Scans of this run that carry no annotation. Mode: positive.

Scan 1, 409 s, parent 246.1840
mass:
84.0822,85.0287,86.0312,86.0972,144.1022,187.0976,188.1004
Int.:
3,100,6,2,8,35,6

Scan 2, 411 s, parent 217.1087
mass:
79.0547,84.9607,92.0545,100.9665,101.9670,105.0679,110.0801,114.9759,114.9841,117.9362,125.0047,130.9793,132.9895,144.0794,146.9691,148.9933,153.9577,158.9783,159.9674,170.0807,170.1526,171.0544,172.1473,174.9909,176.9831,177.0055,184.0893,206.0997
Int.:
19,25,37,50,18,24,28,20,22,18,25,18,27,100,29,23,24,19,55,21,20,20,30,37,74,21,22,19

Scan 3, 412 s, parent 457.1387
mass:
84.0453,130.0524,134.0597,150.0359,165.0653,171.1084,187.0861,198.0657,216.0768,229.0787,229.0833,243.0876,246.1370,250.1593,267.0821,329.1982,341.1254,359.1334,359.1487,360.1395,366.0776,374.1100,392.1289,400.1787,401.2605,428.0022,439.1069,440.0896
Int.:
14,10,9,9,9,17,10,29,27,12,18,30,10,9,9,9,9,34,19,22,15,9,11,10,11,10,100,11

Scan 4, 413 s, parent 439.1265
mass:
150.0247,166.1093,184.0872,211.0341,215.0874,228.0539,229.0236,246.1046,252.0976,257.1589,262.1070,266.1148,278.0451,292.0209,293.1154,297.1153,304.0422,314.0421,339.0730,340.1958,342.0194,347.6879,350.1156,354.9010,374.6787,377.1541,411.7170,421.1071
Int.:
60,62,93,62,58,75,67,100,60,84,58,60,64,64,58,58,58,58,58,73,67,78,58,75,60,64,67,60

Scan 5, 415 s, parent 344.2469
mass:
89.0661,95.0563,99.0099,122.0731,133.0861,141.0177,146.0593,151.0032,154.0869,154.9527,167.0637,169.1039,170.9783,177.1107,177.1180,203.0671,221.1396,239.1481,261.1165,274.9041,283.1711,284.1406,291.1400,323.1381,327.1995,327.2278,328.0627,328.2076
Int.:
29,14,9,10,100,12,10,9,19,9,11,14,10,41,28,11,16,16,10,11,14,10,10,10,75,20,15,13

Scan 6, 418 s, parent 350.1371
mass:
79.0547,86.0039,91.0539,96.0472,106.0650,107.0688,114.0020,114.0370,117.0578,118.0657,121.0105,137.0475,146.0621,147.0272,160.0428,161.0469,162.0303,162.0383,164.0530,174.0548,174.0759,192.0483,193.0533,211.0703,215.0467,259.0869,305.0969,333.0927
Int.:
7,3,7,2,100,6,12,11,4,8,4,2,6,3,37,3,2,2,12,31,5,58,6,10,4,3,8,3

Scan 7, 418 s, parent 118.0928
mass:
72.9359,89.9391,90.0465,116.1113
Int.:
81,84,97,100

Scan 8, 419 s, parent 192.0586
mass:
79.0302,79.0738,90.0469,90.9042,91.0555,105.0714,113.9996,115.9530,121.0149,121.0284,121.0857,126.0630,131.0739,133.0036,133.0654,133.0760,134.0677,134.9545,135.0452,141.0759,147.0656,150.8527,164.0540,173.0624,176.0720,177.0748,185.0939,185.9258
Int.:
14,14,65,29,64,100,36,38,28,35,39,46,36,44,59,41,76,41,66,20,25,30,25,26,25,45,38,28

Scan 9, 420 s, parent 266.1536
mass:
84.0491,85.0289,86.0608,93.0624,93.0713,105.0326,105.0420,109.1001,117.0286,132.0414,134.0632,136.0379,137.0683,139.0306,144.1059,154.9984,167.0775,175.0922,185.1438,207.0655,208.0669,222.0305,225.9574,227.2663,231.0738,233.0373,242.1855,264.1034
Int.:
8,100,10,5,5,24,9,10,5,5,5,5,6,5,7,5,5,5,6,42,9,5,5,5,5,6,5,7

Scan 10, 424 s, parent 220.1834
mass:
84.9622,89.0355,97.0200,105.0554,119.0502,120.0834,121.0781,124.0379,124.9879,131.9781,132.9683,135.0399,136.9542,140.1211,148.9915,153.0681,156.0637,157.1116,158.9745,161.0940,161.1066,162.1018,163.0390,164.0795,176.1181,177.0239,178.1193,195.1273
Int.:
28,24,26,27,45,50,46,24,42,27,32,24,82,26,24,24,24,25,25,40,26,48,100,25,55,28,32,28

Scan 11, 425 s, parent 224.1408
mass:
79.0537,84.0433,91.0535,93.0710,102.0443,107.0623,115.0448,119.0543,121.0635,121.0789,122.0647,139.0558,146.0696,149.0232,152.9867,155.9949,162.1089,163.0389,163.0985,165.0561,166.0581,168.0664,173.0745,182.9052,184.9793,192.0666,193.0756,214.0022
Int.:
18,6,73,32,7,6,14,7,50,8,6,7,14,6,8,6,8,11,9,100,10,9,9,7,7,6,7,6

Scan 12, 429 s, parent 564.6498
mass:
86.0969,99.0534,110.0705,127.0498,130.0448,143.1191,166.0600,170.0928,171.1145,188.0988,190.0997,198.0862,216.1005,217.0886,225.1033,234.1146,235.1214,249.1201,295.1214,329.1860,337.1552,347.1701,383.1746,458.9225,467.1346,489.2402,493.5703,499.2880
Int.:
41,38,34,38,29,75,41,54,39,27,40,63,100,30,43,42,54,32,61,96,37,27,40,33,27,27,47,50

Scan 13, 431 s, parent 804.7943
mass:
84.0803,129.1029,183.0760,185.0950,186.0871,187.1403,187.1498,201.0878,215.1368,216.1302,270.1023,274.1039,283.1006,284.1648,313.1862,314.2020,315.1263,338.1812,339.1318,362.2087,369.1782,412.2524,429.1669,513.2114,513.2165,530.2478,699.3818,797.4749
Int.:
28,53,65,49,52,22,22,25,35,32,29,50,23,34,100,24,49,38,26,44,25,35,51,29,33,23,25,24

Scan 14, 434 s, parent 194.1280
mass:
82.9731,86.0607,91.0569,92.0550,104.0598,105.0711,106.0651,106.0777,107.0483,107.0857,108.0482,125.0047,129.1079,132.0449,133.0672,135.0438,135.0772,136.0432,137.0486,140.8287,141.1341,147.0304,153.0587,167.1112,171.0904,184.9877
Int.:
3,9,22,10,13,46,5,9,68,16,15,7,10,8,11,100,5,9,11,3,3,11,10,8,10,10

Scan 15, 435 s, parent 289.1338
mass:
130.0655,143.0794,155.0742,157.0847,158.0945,167.0739,168.0790,168.1026,169.0871,170.0963,170.1148,171.0975,179.0717,180.0845,181.0791,181.0947,182.0950,188.0712,208.0792,210.0906,212.0716,216.1009,216.1210,217.0945,217.1093,272.0895,272.1016,273.0980
Int.:
5,6,12,5,5,21,44,5,6,48,12,5,5,16,5,11,8,8,5,13,12,100,6,10,12,12,12,5

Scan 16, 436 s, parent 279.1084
mass:
84.0404,118.9458,121.0403,124.0839,136.0593,136.9527,141.0668,148.9906,149.0219,153.9604,158.9737,161.1086,163.9729,173.0502,175.1125,176.1024,176.9852,178.9996,183.0356,194.9976,196.0044,201.0490,202.0519,203.0042,205.0093,205.0220,219.0576,222.1240
Int.:
16,19,41,19,16,24,16,21,83,74,35,17,24,56,17,17,100,40,49,22,18,40,17,27,23,18,75,16

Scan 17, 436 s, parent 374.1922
mass:
119.0527,130.0489,161.1261,167.0775,167.9533,168.0801,168.1160,180.0789,186.0699,186.9877,191.1114,203.0715,205.1119,208.0779,210.0501,218.0747,226.1063,228.1054,232.1035,233.0940,238.1076,240.0058,241.0552,243.0859,244.1668,269.9770,291.7699,316.1019
Int.:
22,23,21,21,21,83,26,100,23,23,30,22,21,28,24,21,38,51,28,37,23,23,21,38,26,22,28,24

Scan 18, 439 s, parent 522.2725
mass:
91.0531,106.0446,121.0747,123.0867,146.0575,169.1059,193.9696,211.1192,228.1487,230.1091,232.0941,250.1158,255.1157,296.1346,323.1986,326.0754,340.1656,340.2015,341.1729,341.1989,353.0089,361.1053,390.1399,400.1482,477.2001,488.0187,516.2614,520.2098
Int.:
17,9,15,7,7,6,7,8,7,7,7,16,6,7,6,7,100,6,12,6,7,7,7,8,7,7,7,7

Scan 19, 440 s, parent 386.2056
mass:
84.0431,94.0651,105.0556,120.0682,130.0505,134.0713,135.0804,137.0476,166.0615,181.0776,183.0942,184.0953,208.0836,210.1002,211.1044,213.1034,222.0973,238.0985,240.1134,240.1339,241.1174,245.1084,256.1348,265.1304,265.1576,368.1737,369.1737,384.2032
Int.:
3,11,3,3,8,10,11,4,3,4,5,4,3,16,5,13,5,5,100,11,26,4,5,5,4,11,4,3

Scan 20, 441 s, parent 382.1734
mass:
112.0856,151.1048,165.0742,166.0896,184.0872,189.8792,207.0928,209.0108,210.0834,221.0942,232.1128,238.0938,238.1161,248.1012,249.1072,250.1192,257.0987,258.1960,265.0695,281.8898,292.0576,331.2178,339.0082,341.0406,360.6836,364.1457,365.1776,382.1731
Int.:
19,21,23,19,19,20,30,19,31,37,30,80,46,28,19,43,100,19,20,20,19,20,20,26,19,20,22,58

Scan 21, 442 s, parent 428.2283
mass:
86.0946,104.0565,120.0414,124.9979,129.9931,166.0285,175.0031,183.0605,184.0730,210.1100,210.1455,217.9391,232.0732,232.0965,238.1123,240.1149,245.1376,285.1892,307.1143,310.1317,329.1082,348.0675,349.1624,363.1561,390.2275,398.1999,413.0506,426.2671
Int.:
45,13,19,15,9,9,10,14,100,9,10,10,10,9,10,10,12,13,12,9,11,19,10,9,10,12,10,10

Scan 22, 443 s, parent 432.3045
mass:
84.0811,89.0592,98.9780,133.0870,134.0916,148.0717,177.1128,177.1312,178.1173,179.0358,187.0891,194.0639,221.1389,229.9326,245.1390,263.7900,371.2322,377.1898,415.2534,415.2939,416.1721,416.2103,416.2578,417.1632,417.2489,417.2708,417.8182,430.1680
Int.:
4,14,9,39,7,4,44,7,5,4,8,4,13,4,6,4,13,5,100,6,6,5,33,7,5,5,5,6

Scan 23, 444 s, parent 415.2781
mass:
133.0845,136.0772,149.1186,166.0739,177.1086,184.0743,184.1142,185.0710,186.1074,203.1959,208.0756,209.0795,214.1612,228.1002,235.1570,240.1434,251.1191,258.1115,267.1255,272.0864,276.0932,277.0912,290.0649,311.1138,328.8900,329.1495,404.1974,413.2744
Int.:
90,38,26,51,100,39,25,32,26,29,26,27,25,24,24,25,24,38,26,34,25,26,28,35,25,35,28,32

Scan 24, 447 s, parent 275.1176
mass:
91.0568,118.0635,128.0614,129.0697,143.0721,154.0814,156.0784,156.0886,157.0809,158.9711,159.0922,176.9840,177.9804,184.0737,184.0955,194.0617,194.9917,201.0912,202.0853,203.0043,203.0989,203.1143,209.0352,212.0667,219.9096,240.0671,257.0240,258.0842
Int.:
20,20,33,20,16,25,32,16,15,16,92,95,25,35,24,16,19,15,100,22,26,16,20,24,16,45,16,21

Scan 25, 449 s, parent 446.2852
mass:
93.0417,103.0430,119.9463,126.0063,129.1027,143.0318,152.0905,153.0663,187.0442,195.0696,199.0623,205.1382,207.1232,232.1081,235.9864,247.1251,250.0891,257.1344,279.0901,292.0079,293.7133,362.2261,369.9262,383.1924,383.2224,429.2223,429.2374,443.2744
Int.:
21,42,24,23,23,21,21,23,20,20,21,21,42,20,23,20,26,20,20,20,22,21,23,22,21,46,100,23

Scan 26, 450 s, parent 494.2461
mass:
116.0174,134.0402,134.0987,169.1178,177.0035,180.0840,229.1047,245.1161,257.0142,262.1665,272.1307,306.1385,319.0782,348.1472,354.1401,362.8411,365.1741,366.1700,367.1799,389.1819,393.7342,407.2223,419.1962,424.0684,442.6655,475.6831,476.1239,479.1157
Int.:
13,9,9,8,8,9,10,36,8,8,14,8,8,34,9,8,100,12,10,8,9,9,14,9,10,8,9,14

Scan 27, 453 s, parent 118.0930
mass:
75.0083,76.9887,91.0546,103.0535,111.0443,114.0475
Int.:
9,9,47,43,46,100

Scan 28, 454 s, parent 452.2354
mass:
88.0416,120.0103,130.0699,145.0586,153.0625,154.0736,157.0809,158.0108,160.0223,172.0770,186.0866,199.0667,201.0977,215.0650,219.0796,221.0644,248.1248,273.1075,274.1052,281.9232,334.2671,406.1618,407.1387,408.1512,408.6569,416.8988,435.9468,436.9286
Int.:
9,9,10,31,10,10,10,10,17,9,9,11,9,18,10,12,9,10,14,10,10,13,100,16,10,10,11,10

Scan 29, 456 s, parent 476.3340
mass:
89.0597,90.0611,131.0704,133.0906,133.9906,177.1093,182.0140,221.1375,232.9251,233.1051,239.1481,250.1085,271.0698,285.8928,298.1004,333.9929,338.9518,353.2217,379.0831,388.4726,391.8653,415.1316,415.2516,459.2787,459.3453,460.2777,460.3042,461.3047
Int.:
32,6,17,17,7,19,6,22,7,6,9,7,6,6,6,6,7,6,7,6,6,7,9,100,13,15,6,8

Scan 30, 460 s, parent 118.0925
mass:
85.8847,90.9465,101.8588,102.0536,111.9862
Int.:
20,50,21,45,100

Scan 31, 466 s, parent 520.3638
mass:
89.0578,89.0652,133.0866,136.0777,145.1118,152.0773,176.0110,177.1121,202.0105,221.1348,265.1658,265.1699,285.0600,309.1808,309.1942,316.0039,321.9765,329.0566,338.0393,374.8744,385.7945,438.1358,503.1355,503.3024,503.3373,504.3112,505.3041,517.2845
Int.:
12,11,13,10,6,6,6,52,6,15,14,11,7,9,7,7,10,7,6,7,8,9,7,100,11,22,18,7

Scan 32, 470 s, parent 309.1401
mass:
82.0609,84.0447,91.0552,97.0743,98.1103,103.0533,130.0642,131.9763,137.0934,147.1251,157.0770,158.0878,163.0360,164.0834,175.0862,176.0721,205.0835,222.9598,223.0970,224.9391,226.8926,237.1095,244.9933,246.0891,265.1194,268.0913,276.8764,309.1404
Int.:
29,23,44,25,22,42,100,24,25,26,24,25,23,28,76,67,27,24,24,24,32,37,26,24,27,24,41,34

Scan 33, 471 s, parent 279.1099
mass:
120.0832,128.0603,136.9464,136.9557,148.0773,149.0227,153.0715,153.9563,158.9803,166.0502,171.0328,173.0500,176.9828,177.9836,178.9919,179.0022,194.9933,200.0700,201.0469,201.0620,203.0004,203.9937,218.0896,219.0554,219.0932,236.1388,237.1430,237.2155
Int.:
25,19,16,17,16,100,12,41,11,11,18,25,58,21,11,13,13,12,37,16,47,14,20,74,12,29,16,12

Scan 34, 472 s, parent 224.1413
mass:
81.0682,84.0461,91.0527,91.0627,92.0565,92.0653,93.0696,94.0753,95.0593,95.0951,103.0526,106.9958,107.0528,119.0493,120.0582,121.0650,122.0664,145.0675,149.0214,150.1053,165.0555,165.0790,165.0929,166.0567,171.0164,192.0708,219.0003,222.1126
Int.:
8,7,86,13,7,8,99,7,7,7,11,8,7,7,22,52,8,7,7,8,100,13,9,37,8,8,7,8

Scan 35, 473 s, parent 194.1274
mass:
81.0710,91.9390,94.0693,105.0720,106.0746,107.0504,108.0530,117.9345,119.0326,119.0543,120.0888,124.0669,133.0654,135.0433,136.0450,136.0718,137.0414,138.0677,148.0754,149.0961,150.0960,151.9811,157.9878,163.0692,168.1021,170.9443,172.9738,177.0891
Int.:
8,5,5,13,5,23,5,7,6,6,6,6,5,100,4,9,5,17,6,5,6,7,6,7,5,5,6,6

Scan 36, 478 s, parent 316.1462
mass:
105.0714,120.0805,130.0664,130.0856,132.0833,135.0630,136.0361,144.0818,146.0623,159.1205,162.0114,173.0403,175.0274,180.0665,184.0775,188.0684,189.1268,192.0729,193.1054,223.0719,225.1022,230.1625,247.0867,253.0926,254.0971,270.1204,280.9448,298.1744
Int.:
32,19,21,23,44,21,21,56,31,28,23,21,19,28,35,100,21,23,19,20,20,21,26,33,19,35,23,24

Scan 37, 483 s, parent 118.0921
mass:
105.0373,106.9435
Int.:
100,62

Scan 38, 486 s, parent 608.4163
mass:
89.0610,120.0821,121.0756,177.1105,184.0708,207.0811,221.1409,231.1250,240.1980,248.1647,258.9862,265.1707,278.1422,329.1344,331.6531,367.1461,371.2326,392.9509,407.8898,433.8080,434.3661,441.9025,455.0970,492.1702,569.9727,591.2207,591.3431,598.6561
Int.:
63,63,57,65,100,52,93,52,57,97,53,80,57,73,85,52,82,53,52,52,52,67,52,57,58,67,62,60

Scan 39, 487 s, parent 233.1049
mass:
84.9568,89.0384,91.0502,93.0565,103.0551,105.9532,115.0563,117.0683,129.0784,130.0891,140.9505,142.0814,149.9516,153.9539,156.9581,157.0617,161.0950,166.9925,169.0721,173.0946,175.0173,176.0760,181.0797,193.9892,215.0762,218.0092,220.9688,233.1085
Int.:
100,53,49,49,51,51,55,55,57,57,53,58,53,49,51,58,57,53,55,60,51,49,47,57,64,51,47,66

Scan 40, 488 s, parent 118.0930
mass:
83.0749,90.9509,96.0214,96.0409,98.9856,111.9852
Int.:
17,100,54,86,86,63

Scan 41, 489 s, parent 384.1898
mass:
84.0449,92.0492,117.0448,130.0499,134.0716,135.0801,147.0766,182.0830,183.0912,210.1027,211.0859,211.1092,238.0979,239.1026,240.1058
Int.:
3,4,3,6,4,7,6,3,9,11,8,2,100,28,3

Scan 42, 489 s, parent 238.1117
mass:
91.0385,92.0497,93.0589,116.0602,117.0657,119.0660,125.0030,129.0732,133.0707,134.0934,135.0577,137.0916,141.0505,156.0810,161.0717,166.0638,166.0693,166.0724,183.0927,185.0814,187.9812,198.0485,210.1059,211.0853,211.1142,212.0918,223.0536,226.0610
Int.:
11,23,27,12,21,14,11,13,11,12,12,13,11,12,11,25,27,21,100,12,12,12,43,42,13,12,12,12

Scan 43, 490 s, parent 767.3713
mass:
130.0486,135.0755,135.0848,147.0777,210.0974,211.1075,238.0983,239.1026,240.1147,246.1107,254.1154,384.1684,384.2099,385.1705,385.1863,385.2045,386.1747
Int.:
11,2,6,11,5,3,100,22,3,2,2,93,6,23,3,6,7

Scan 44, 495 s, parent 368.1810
mass:
105.0711,110.0593,116.0453,130.0507,139.0865,144.0441,150.1391,165.0708,167.0833,176.0722,177.0667,182.0863,184.0772,191.0875,193.0884,194.0971,203.0935,204.0763,222.0921,223.0923,223.1035,224.0744,238.1005,239.1053,239.1138,273.0342,295.9265,300.0462
Int.:
10,11,11,10,9,20,9,16,16,15,10,9,26,20,9,61,17,13,100,14,38,9,11,13,18,10,12,11

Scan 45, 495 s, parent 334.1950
mass:
91.0542,94.0634,105.0711,106.0634,107.9607,111.0830,115.0534,115.0908,117.0584,118.0659,119.0673,130.0673,131.0740,143.0849,146.0482,146.0637,159.0575,159.0729,160.1096,173.1168,188.1056,189.1104,189.1248,225.8884,235.1147,240.1482,286.8980,306.0797
Int.:
32,10,9,12,10,10,13,10,10,26,19,17,9,11,9,17,18,11,39,10,100,28,9,9,10,9,9,9

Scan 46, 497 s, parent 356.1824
mass:
91.0539,91.0780,92.0571,105.0711,110.0721,133.0813,136.0578,155.0804,164.9670,175.0860,179.1198,180.0809,180.7791,181.0870,182.0983,183.0989,184.0416,199.1243,199.2028,210.0926,227.1181,250.1521,262.1591,263.0471,320.1209,338.1550,354.1649,356.1866
Int.:
100,4,11,4,4,6,6,4,3,6,4,5,3,4,27,6,4,9,4,22,22,4,4,4,4,12,6,4

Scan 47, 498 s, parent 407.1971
mass:
100.0760,102.0490,106.0667,117.0577,141.0560,144.0442,154.0908,184.0751,206.0976,216.0860,217.0866,218.0986,219.0966,220.9665,232.0965,233.1067,234.0943,234.1416,242.0904,255.0815,255.1206,261.1029,261.1172,262.1097,262.9950,287.1081,327.7001,371.1668
Int.:
6,6,6,10,82,10,10,9,31,16,23,9,11,6,7,81,9,6,11,7,6,100,32,36,6,10,7,7

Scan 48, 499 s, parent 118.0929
mass:
90.9042,91.0590,96.0349,102.0536,102.1093,104.9879,105.0374,105.0460,105.1213,113.9653,114.0454
Int.:
16,29,40,32,34,16,100,40,21,32,45

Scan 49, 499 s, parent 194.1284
mass:
79.0547,84.9354,89.0392,91.0531,92.9089,95.0862,105.0711,106.0841,106.9942,107.0497,107.0591,108.0498,109.1010,118.0443,120.0536,120.0855,123.9626,133.0647,134.0703,135.0430,135.0665,136.0450,138.0684,145.0215,151.0446,151.0879,172.9698,176.0700
Int.:
13,12,22,11,12,13,10,14,10,23,10,13,10,12,12,14,16,43,11,100,22,11,10,10,10,12,13,13

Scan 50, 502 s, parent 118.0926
mass:
76.9618,96.9748,105.0381,111.9819,112.9641,113.9670,113.9784
Int.:
22,67,100,64,61,86,53

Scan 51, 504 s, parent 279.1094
mass:
84.9594,87.0419,106.0368,118.9508,130.9776,135.9525,136.9513,149.0235,149.9816,153.9583,158.9764,165.0280,169.1716,173.0664,176.9857,177.9908,179.0029,183.0360,198.1218,201.0066,201.0478,201.0695,204.0435,219.0539,219.0646,241.0077,246.9447,253.1926
Int.:
7,6,7,6,12,10,19,100,7,16,6,7,8,6,22,13,15,12,7,11,22,7,6,39,8,7,6,7
